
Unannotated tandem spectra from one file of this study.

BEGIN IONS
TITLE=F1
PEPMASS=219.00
53.0000 49
75.0000 26
93.0000 98
122.0000 100
169.0000 19
END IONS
